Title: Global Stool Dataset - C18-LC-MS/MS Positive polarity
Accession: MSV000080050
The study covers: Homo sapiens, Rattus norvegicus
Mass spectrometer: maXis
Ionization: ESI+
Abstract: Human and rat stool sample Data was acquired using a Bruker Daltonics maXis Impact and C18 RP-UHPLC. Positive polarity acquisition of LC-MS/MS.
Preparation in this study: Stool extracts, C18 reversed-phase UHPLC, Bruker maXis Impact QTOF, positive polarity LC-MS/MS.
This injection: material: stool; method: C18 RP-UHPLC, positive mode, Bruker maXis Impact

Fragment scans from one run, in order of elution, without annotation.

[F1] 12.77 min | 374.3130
152.0742 / 100
374.3122 / 59
314.2898 / 18
192.1047 / 10
134.0629 / 8
153.0775 / 8
94.0676 / 7
122.0621 / 7
166.0897 / 6
190.1622 / 6
304.2321 / 6
244.2073 / 6
176.1458 / 5
193.1080 / 5
162.1309 / 5
140.0741 / 5
328.3062 / 5
146.0990 / 5

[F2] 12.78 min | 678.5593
678.5593 / 100
675.5114 / 7
676.5207 / 5
293.2117 / 4
676.4363 / 4
442.3389 / 3
618.5372 / 3
620.5450 / 3
576.5250 / 3
369.2935 / 3
407.3213 / 2
621.5620 / 2
619.5541 / 2
382.3190 / 2
558.5353 / 2
675.4616 / 2
175.1345 / 2
660.5453 / 2

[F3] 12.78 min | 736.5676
736.5657 / 100
676.5407 / 21
407.3201 / 14
677.5460 / 9
699.4839 / 6
734.5763 / 6
351.2516 / 6
721.5756 / 6
722.5880 / 6
578.4869 / 6
719.5639 / 6
102.0576 / 5
718.5466 / 5
678.5537 / 4
360.2916 / 4
634.5283 / 4
131.0865 / 4
616.5258 / 4

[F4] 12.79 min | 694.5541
694.5542 / 100
634.5323 / 13
677.5450 / 13
616.5192 / 7
692.5717 / 7
676.5444 / 6
636.5448 / 5
254.2483 / 4
635.5356 / 3
691.5129 / 3
442.3403 / 3
691.5753 / 3
681.5891 / 2
680.5696 / 2
578.5412 / 2
678.5442 / 2
165.0968 / 2
236.2435 / 2

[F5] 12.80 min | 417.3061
417.3057 / 100
294.1420 / 15
368.2609 / 5
295.1452 / 5
335.3018 / 4
128.1099 / 3
340.2701 / 3
121.1025 / 3
400.3101 / 3
386.2838 / 2
396.2825 / 2
173.1051 / 2
151.0744 / 2
139.0970 / 2
123.1220 / 2
97.0599 / 2
105.0737 / 2
151.1561 / 2

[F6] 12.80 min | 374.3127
152.0736 / 100
374.3124 / 61
153.0776 / 12
140.0720 / 11
166.0898 / 10
328.3058 / 10
108.0830 / 10
94.0666 / 8
124.0788 / 7
154.0882 / 5
314.2892 / 5
192.1052 / 5
194.1201 / 5
148.1149 / 4
106.0656 / 4
134.0990 / 4
122.0614 / 3
95.0869 / 3

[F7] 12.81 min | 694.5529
694.5527 / 100
616.5195 / 12
634.5345 / 11
676.5388 / 11
635.5378 / 10
692.5717 / 10
617.5212 / 7
636.5421 / 4
677.5438 / 4
633.5419 / 4
532.5099 / 4
678.5577 / 3
254.2517 / 3
212.2358 / 3
336.2208 / 3
652.5452 / 3
505.3469 / 3
278.2505 / 3

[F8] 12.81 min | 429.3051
429.3066 / 100
147.1146 / 39
162.0948 / 32
165.0958 / 31
151.0797 / 30
205.1254 / 27
195.1519 / 24
149.1398 / 23
130.0924 / 22
164.9998 / 22
386.3491 / 21
384.3292 / 19
402.3392 / 19
134.0977 / 19
148.1206 / 18
385.3365 / 18
163.0989 / 18
390.3427 / 18

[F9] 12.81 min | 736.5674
736.5668 / 100
734.5771 / 35
733.5735 / 34
676.5381 / 27
699.4864 / 18
357.2904 / 18
102.0576 / 15
132.0706 / 14
734.4583 / 13
677.5445 / 13
340.2017 / 13
718.5711 / 13
294.2942 / 12
407.3266 / 12
680.5728 / 12
353.2732 / 12
660.5518 / 12
734.5324 / 11

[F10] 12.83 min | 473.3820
314.2895 / 100
473.3813 / 99
356.3374 / 70
427.3741 / 52
328.3062 / 50
108.0830 / 21
315.2935 / 20
251.1438 / 19
357.3392 / 19
134.0985 / 16
136.1143 / 16
329.3076 / 14
428.3804 / 11
176.1454 / 10
162.1303 / 9
205.1385 / 8
94.0666 / 8
190.1610 / 7

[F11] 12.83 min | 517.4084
370.3531 / 100
150.1303 / 29
517.4075 / 25
371.3598 / 23
314.2866 / 20
165.0930 / 15
151.1322 / 10
190.1610 / 10
473.3795 / 9
515.3855 / 8
328.3024 / 8
372.3568 / 7
454.4141 / 7
509.3459 / 6
471.3950 / 6
106.0659 / 6
148.1138 / 5
218.1938 / 5

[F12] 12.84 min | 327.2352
327.2348 / 100
325.2243 / 32
131.0877 / 13
231.2014 / 13
136.1261 / 12
269.1147 / 12
215.1275 / 12
147.1215 / 12
215.8927 / 12
233.8567 / 11
173.0107 / 11
281.1051 / 11
212.1408 / 11
282.0424 / 11
284.2198 / 11
284.3036 / 11
119.0883 / 11
273.1898 / 11
